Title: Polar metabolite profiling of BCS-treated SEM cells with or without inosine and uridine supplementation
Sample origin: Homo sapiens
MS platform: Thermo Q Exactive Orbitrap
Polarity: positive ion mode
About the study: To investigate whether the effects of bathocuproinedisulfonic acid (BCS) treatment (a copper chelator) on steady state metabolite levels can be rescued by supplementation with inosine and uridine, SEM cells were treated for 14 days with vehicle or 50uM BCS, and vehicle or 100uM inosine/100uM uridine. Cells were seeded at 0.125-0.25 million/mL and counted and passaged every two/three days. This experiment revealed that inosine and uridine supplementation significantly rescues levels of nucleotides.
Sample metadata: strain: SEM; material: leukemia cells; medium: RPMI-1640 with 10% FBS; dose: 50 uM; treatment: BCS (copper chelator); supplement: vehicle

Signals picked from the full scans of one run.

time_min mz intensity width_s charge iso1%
11.80 502.243 4.9e4 34 - -
11.80 353.324 4.3e4 135 - -
11.82 633.160 5.1e5 11 1 23
11.82 289.066 3.1e5 12 - -
11.82 611.178 2.4e5 9 1 26
11.82 706.368 2.0e5 17 - -
11.82 364.146 1.5e5 14 - -
11.82 706.511 1.4e5 32 - -
11.82 823.428 1.3e5 21 3 119
11.82 448.024 1.2e5 13 - -
11.82 381.082 8.1e4 19 - -
11.82 241.154 5.7e4 69 - -
11.82 370.097 5.3e4 9 - -
11.82 350.057 5.0e4 13 - -
11.82 461.206 5.0e4 28 - -
11.82 409.059 4.8e4 18 - -
11.82 391.044 4.7e4 18 - -
11.82 681.482 4.6e4 45 - -
11.82 228.050 4.5e4 11 - -
11.82 242.077 4.3e4 7 - -
11.82 193.122 4.2e4 19 - -
11.84 344.048 6.8e5 15 1 19
11.84 705.938 2.8e5 13 - -
11.84 215.081 9.9e4 55 - -
11.84 618.448 8.6e4 7 - -
11.84 149.064 8.4e4 15 - -
11.84 185.056 8.2e4 12 - -
11.84 546.988 6.8e4 14 - -
11.84 988.313 6.5e4 14 - -
11.84 197.056 5.4e4 9 - -
11.84 171.077 4.5e4 18 - -
11.84 430.088 4.5e4 6 - -
11.84 578.136 4.4e4 7 - -
11.86 483.991 6.9e5 25 1 12
11.86 505.959 2.1e5 27 - -
11.86 286.248 8.6e4 160 - -
11.86 455.021 6.2e4 22 - -
11.86 306.107 5.8e4 11 - -
11.86 271.226 5.4e4 12 - -
11.88 706.225 2.6e5 34 - -
11.88 233.027 5.9e4 74 - -
11.88 319.077 5.2e4 27 - -
11.88 752.513 4.3e4 15 - -
11.88 542.116 4.3e4 12 - -
11.88 383.217 4.3e4 107 - -
11.90 823.595 1.2e5 24 - -
11.90 218.988 6.7e4 13 - -
11.92 302.243 1.4e5 234 - -
11.92 304.023 1.0e5 22 - -
11.92 705.795 1.0e5 6 - -
11.92 181.991 6.4e4 25 - -
11.92 824.095 5.8e4 27 - -
11.92 443.304 4.5e4 128 - -
11.94 176.139 3.0e5 27 - -
11.94 396.394 8.0e4 232 - -
11.94 429.288 4.9e4 28 - -
11.94 227.128 4.2e4 43 - -
11.95 407.043 6.6e5 18 1 15
11.95 367.050 1.0e5 22 - -
11.95 284.991 1.0e5 21 - -
11.95 423.017 8.6e4 17 - -
11.95 259.939 6.0e4 19 - -
11.95 448.232 4.4e4 39 - -
11.97 424.101 6.6e5 13 1 15
11.97 243.965 4.2e5 22 - -
11.97 206.055 1.6e5 27 - -
11.97 706.654 9.5e4 38 - -
11.97 435.076 7.2e4 45 - -
11.99 480.098 1.9e5 20 1 21
11.99 827.922 7.0e4 31 - -
11.99 429.024 5.7e4 15 - -
11.99 425.287 4.4e4 13 - -
11.99 455.103 4.1e4 7 - -
11.99 417.065 4.1e4 18 - -
11.99 447.346 4.1e4 27 - -
12.01 823.929 1.2e5 12 - -
12.01 463.071 7.7e4 25 - -
12.03 189.160 3.5e5 27 - -
12.03 706.081 2.4e5 34 - -
12.03 321.045 1.8e5 26 - -
12.03 485.053 1.1e5 18 - -
12.05 464.940 7.4e4 22 - -
12.05 828.423 7.1e4 28 - -
12.05 327.032 5.4e4 20 - -
12.07 334.076 9.4e4 13 - -
12.07 343.027 8.3e4 26 - -
12.07 618.573 4.4e4 11 - -
12.09 498.109 6.5e4 42 - -
12.11 230.066 4.6e4 42 - -
12.11 209.077 4.1e4 11 - -
12.13 385.061 5.3e4 27 - -
12.13 251.047 4.2e4 6 - -
12.13 614.482 4.1e4 15 - -
12.15 475.069 1.0e5 29 - -
12.15 142.948 4.3e4 20 - -
12.17 503.064 9.8e4 31 - -
12.17 463.121 6.3e4 17 - -
12.17 365.105 4.8e4 125 - -
12.17 250.051 4.7e4 42 - -
12.17 182.081 4.0e4 99 - -
12.19 445.098 1.4e5 16 - -
12.19 453.087 7.2e4 25 - -
12.21 446.094 4.8e5 18 1 18
12.21 618.323 1.7e5 23 - -
12.21 473.032 1.2e5 24 - -
12.21 409.058 1.0e5 15 - -
12.21 411.057 8.2e4 16 - -
12.21 362.041 4.8e4 14 - -
12.21 387.076 4.7e4 11 - -
12.21 271.226 4.4e4 118 - -
12.21 140.034 4.2e4 69 - -
12.25 451.050 1.4e5 22 - -
12.25 470.114 6.7e4 49 - -
12.25 368.315 4.6e4 89 - -
12.25 337.329 4.2e4 51 - -
12.29 386.092 7.1e4 16 - -
12.29 377.011 6.9e4 18 - -
12.29 710.506 6.1e4 10 - -
12.31 339.055 2.5e5 16 - -
12.31 367.093 5.7e4 168 - -
12.31 516.120 4.5e4 33 - -
12.31 174.998 4.5e4 66 - -
12.33 115.087 2.3e5 25 - -
12.33 70.065 6.0e4 24 - -
12.33 243.158 5.7e4 29 - -
12.33 158.081 5.1e4 127 - -
12.33 221.003 4.7e4 100 - -
12.33 171.077 4.1e4 12 - -
12.37 405.009 6.0e4 13 - -
12.37 598.068 5.2e4 10 - -
12.37 238.089 4.2e4 7 - -
12.39 134.100 9.3e4 24 - -
12.39 988.353 8.2e4 7 - -
12.39 251.046 4.7e4 99 - -
12.39 367.005 4.0e4 48 - -
12.41 363.055 1.1e5 17 - -
12.41 385.037 9.3e4 19 - -
12.41 380.081 5.0e4 16 - -
12.41 534.130 4.7e4 29 - -
12.43 988.647 1.5e5 5 - -
12.43 988.527 1.3e5 7 - -
12.43 988.706 1.2e5 14 - -
12.45 988.588 1.1e5 30 - -
12.45 933.613 7.3e4 17 - -
12.45 274.274 4.2e4 131 - -
12.47 377.118 1.4e5 14 - -
12.47 368.082 1.3e5 19 - -
12.47 373.037 9.0e4 22 - -
12.47 351.055 8.2e4 34 - -
12.47 399.101 8.1e4 13 - -
12.47 988.824 7.5e4 17 - -
12.47 933.778 7.4e4 40 - -
12.49 525.002 1.4e5 28 - -
12.49 988.410 9.1e4 11 - -
12.49 988.938 7.7e4 7 - -
12.51 545.965 2.8e5 34 1 29
12.51 586.994 1.6e5 34 - -
12.51 988.764 1.1e5 32 - -
12.51 828.589 6.0e4 20 - -
12.53 347.072 6.9e4 17 - -
12.53 562.993 6.6e4 29 - -
12.55 219.174 4.2e4 97 - -
12.57 933.943 9.5e4 7 - -
12.57 563.977 8.4e4 28 - -
12.57 567.948 5.7e4 16 - -
12.57 288.195 4.0e4 31 - -
12.59 418.961 1.1e5 5 - -
12.59 152.057 9.7e4 64 - -
12.61 545.983 7.9e4 32 - -
12.61 587.995 5.0e4 31 - -
12.63 144.102 2.7e5 31 - -
12.63 988.882 7.6e4 16 - -
12.65 161.129 6.7e5 25 - -
12.65 144.138 4.0e4 126 - -
12.67 386.995 1.3e5 19 - -
12.67 934.002 6.2e4 12 - -
12.67 174.113 4.3e4 85 - -
12.69 988.470 1.1e5 10 - -
12.69 348.056 4.2e4 14 - -
12.71 371.021 7.4e5 17 1 15
12.71 988.999 5.5e4 7 - -
12.73 393.003 1.3e5 19 - -
12.73 490.971 6.7e4 19 - -
12.73 162.132 5.2e4 24 - -
12.73 255.097 4.4e4 48 - -
12.75 331.029 2.3e5 19 1 13
12.77 356.082 9.8e4 18 - -
12.77 172.982 5.2e4 25 - -
12.81 166.071 3.1e5 5 - -
12.81 231.097 1.4e5 4 - -
12.81 418.961 7.0e4 18 - -
12.81 129.066 5.0e4 96 - -
12.81 175.144 4.1e4 23 - -
12.83 189.179 4.8e4 119 - -
12.87 705.795 5.6e4 28 - -
12.89 188.176 4.1e5 150 - -
12.89 343.027 4.5e4 19 - -
12.91 216.632 4.5e4 20 - -
12.93 338.071 5.8e4 18 - -
12.93 988.471 4.6e4 10 - -
12.93 193.144 4.3e4 41 - -
12.95 234.982 9.4e4 14 - -
12.97 993.305 4.5e4 14 - -
13.01 362.040 5.9e4 17 - -
13.01 473.032 4.5e4 18 - -
13.03 339.055 2.1e5 14 - -
13.03 377.011 5.1e4 29 - -
13.03 216.159 4.3e4 22 - -
13.07 361.037 4.6e5 16 - -
13.07 305.268 4.3e4 43 - -
13.09 621.067 8.1e4 19 - -
13.11 380.129 2.5e5 13 1 17
13.11 194.045 1.6e5 13 - -
13.11 464.007 1.6e5 16 - -
13.11 347.072 1.2e5 14 1 34
13.11 362.029 9.8e4 13 - -
13.11 250.051 6.3e4 40 - -
13.11 129.018 4.2e4 16 - -
13.13 304.066 8.5e5 13 1 12
13.13 286.055 2.2e5 13 - -
13.13 367.134 1.8e5 13 - -
13.13 258.060 1.5e5 12 - -
13.13 212.055 1.3e5 12 - -
13.13 425.140 9.1e4 12 - -
13.13 240.050 6.1e4 12 - -
13.13 441.134 4.9e4 8 - -
13.13 170.081 4.5e4 113 - -
13.13 687.109 4.4e4 7 - -
13.13 73.902 4.3e4 7 - -
13.13 827.755 4.0e4 7 - -
13.15 246.181 4.3e5 24 1 13
13.15 366.040 3.0e5 13 1 14
13.15 276.071 2.7e5 12 - -
13.15 555.146 2.1e5 14 1 27
13.15 419.081 1.0e5 71 - -
13.15 388.022 8.9e4 14 - -
13.15 492.182 4.3e4 7 - -
13.15 382.014 4.3e4 12 - -
13.17 119.086 1.9e5 73 - -
13.17 353.119 4.0e4 8 - -
13.19 779.791 7.4e4 7 - -
13.19 988.765 5.5e4 22 - -
13.21 157.074 4.5e4 96 - -
13.23 714.809 1.6e5 18 - -
13.23 429.289 4.0e4 49 - -
13.27 659.825 7.3e4 14 - -
13.27 779.882 5.5e4 8 - -
13.27 165.081 4.2e4 79 - -
13.29 110.071 2.1e5 118 - -
13.29 779.609 1.1e5 28 - -
13.29 715.060 5.3e4 22 - -
13.31 164.091 8.2e4 118 - -
13.35 714.475 1.3e5 11 - -
13.35 779.517 8.3e4 19 - -
13.35 714.391 6.8e4 16 - -
13.37 714.642 1.6e5 19 - -
13.37 779.426 6.9e4 34 - -
13.39 994.105 5.3e4 10 - -
13.39 447.346 4.4e4 51 - -
13.41 459.074 5.0e4 72 - -
13.43 129.102 1.2e5 31 - -
13.43 136.100 1.1e5 22 - -
13.43 84.081 1.1e5 23 - -
13.43 199.091 8.2e4 25 - -
13.43 659.747 6.8e4 21 - -
13.43 659.901 5.8e4 22 - -
13.45 714.558 1.4e5 17 - -
13.45 779.699 1.1e5 21 - -
13.45 154.130 6.5e4 24 - -
13.47 164.085 2.4e5 118 - -
13.47 90.095 1.4e5 22 - -
13.47 137.116 1.1e5 21 - -
13.47 191.077 6.2e4 18 - -
13.47 250.177 4.2e4 29 - -
13.49 177.109 1.3e5 22 - -
13.49 169.095 7.3e4 21 - -
13.51 118.079 5.7e5 116 - -
13.51 157.080 3.0e5 112 - -
13.51 154.124 2.3e5 23 - -
13.51 714.725 1.7e5 33 - -
13.51 714.892 1.2e5 11 - -
13.51 714.976 8.6e4 72 - -
13.53 659.671 4.9e4 13 - -
13.57 266.172 5.8e4 103 - -
13.61 165.081 4.1e4 19 - -
13.63 712.076 5.2e4 18 - -
13.66 710.649 7.0e4 52 - -
13.72 331.029 4.2e4 18 - -
13.74 386.995 5.0e4 16 - -
13.78 366.066 6.2e5 19 1 14
13.78 371.021 2.7e5 19 1 16
13.78 349.039 1.8e5 20 - -
13.78 281.029 6.0e4 28 - -
13.78 169.134 4.2e4 8 - -
13.80 710.077 4.6e5 90 - -
13.80 393.003 7.3e4 23 - -
13.80 401.032 6.7e4 24 - -
13.82 119.085 2.1e5 7 - -
13.84 175.181 1.9e5 7 - -
13.84 706.511 6.7e4 10 - -
13.84 560.108 5.4e4 25 - -
13.84 75.075 4.1e4 8 - -
13.84 244.933 4.1e4 32 - -
13.86 709.933 4.5e5 151 - -
13.86 70.065 3.0e5 8 - -
13.86 159.157 4.1e4 31 - -
13.88 130.097 4.7e5 8 - -
13.88 993.906 6.0e4 6 - -
13.88 711.934 5.9e4 13 - -
13.88 240.152 4.9e4 7 - -
13.88 158.118 4.7e4 107 - -
13.88 136.076 4.0e4 29 - -
13.90 175.111 4.4e5 13 - -
13.90 828.256 2.0e5 5 - -
13.90 185.135 9.4e4 10 - -
13.90 706.081 9.3e4 12 - -
13.92 175.125 3.7e5 13 - -
13.92 175.058 3.3e5 5 - -
13.92 175.107 1.8e5 23 - -
13.92 73.063 8.1e4 11 - -
13.92 177.126 7.3e4 27 - -
13.92 277.179 4.5e4 28 - -
13.92 305.268 4.1e4 100 - -
13.94 709.790 3.3e5 141 - -
13.94 185.118 1.2e5 11 - -
13.94 256.263 4.5e4 34 - -
13.95 119.085 2.4e5 19 1 12
13.95 75.075 1.1e5 7 - -
13.95 175.137 5.7e4 31 - -
13.95 665.464 4.9e4 8 - -
13.95 213.123 4.3e4 82 - -
13.95 752.513 4.2e4 99 - -
13.97 621.568 2.2e5 13 - -
13.97 827.921 1.8e5 24 - -
13.97 317.050 6.5e4 24 - -
13.97 288.195 5.5e4 59 - -
13.97 621.943 5.5e4 6 - -
13.97 235.057 5.3e4 20 - -
13.97 88.022 5.2e4 113 - -
13.97 133.086 4.1e4 13 - -
13.99 197.101 6.2e5 24 1 8
13.99 207.109 1.7e5 24 - -
13.99 253.096 1.6e5 20 - -
13.99 993.706 1.2e5 24 - -
13.99 74.024 7.7e4 32 - -
13.99 87.079 6.1e4 33 - -
13.99 238.115 5.4e4 32 - -
13.99 140.034 4.2e4 53 - -
14.01 158.092 8.4e5 30 - -
14.01 184.130 3.5e5 27 - -
14.01 185.136 1.6e5 14 - -
14.01 157.108 1.3e5 35 - -
14.01 219.109 8.9e4 23 - -
14.01 131.129 5.6e4 24 - -
14.03 130.097 6.4e5 25 - -
14.03 219.083 2.5e5 24 - -
14.03 828.422 1.4e5 8 - -
14.03 386.206 1.1e5 16 - -
14.03 617.821 1.1e5 8 - -
14.03 994.106 8.4e4 24 - -
14.03 712.005 6.9e4 5 - -
14.03 229.091 6.3e4 21 - -
14.05 167.104 1.7e5 26 - -
14.05 185.119 1.6e5 13 - -
14.05 828.755 6.0e4 8 - -
14.05 213.075 5.7e4 14 - -
14.07 70.065 4.1e5 25 - -
14.07 175.181 3.3e5 7 - -
14.07 710.363 2.2e5 35 - -
14.07 828.089 1.9e5 15 2 59
14.07 993.505 1.2e5 20 - -
14.07 186.134 5.4e4 14 - -
14.07 193.143 4.2e4 7 - -
14.09 175.111 5.9e5 21 - -
14.09 710.220 4.0e5 34 - -
14.09 175.059 2.8e5 8 - -
14.09 75.075 1.2e5 16 - -
14.09 295.068 8.9e4 21 - -
14.09 752.513 4.2e4 6 - -
14.11 138.105 1.6e5 30 - -
14.11 175.132 1.2e5 23 - -
14.11 187.131 1.1e5 24 - -
14.11 179.090 7.6e4 24 - -
14.11 159.096 6.3e4 29 - -
14.11 830.919 5.8e4 11 - -
14.11 294.115 4.6e4 30 - -
14.11 141.066 4.5e4 67 - -
14.11 180.102 4.0e4 100 - -
14.13 621.693 1.3e5 12 - -
14.13 185.120 1.3e5 14 - -
14.13 122.084 4.7e4 37 - -
14.15 175.127 5.1e5 13 - -
14.15 175.113 5.0e5 12 - -
14.15 175.179 3.0e5 6 - -
14.15 621.442 3.0e5 52 - -
14.15 621.819 1.1e5 19 - -
14.15 339.031 4.3e4 8 - -
14.17 270.148 2.0e5 74 - -
14.17 175.135 1.1e5 6 - -
14.17 263.104 4.1e4 14 - -
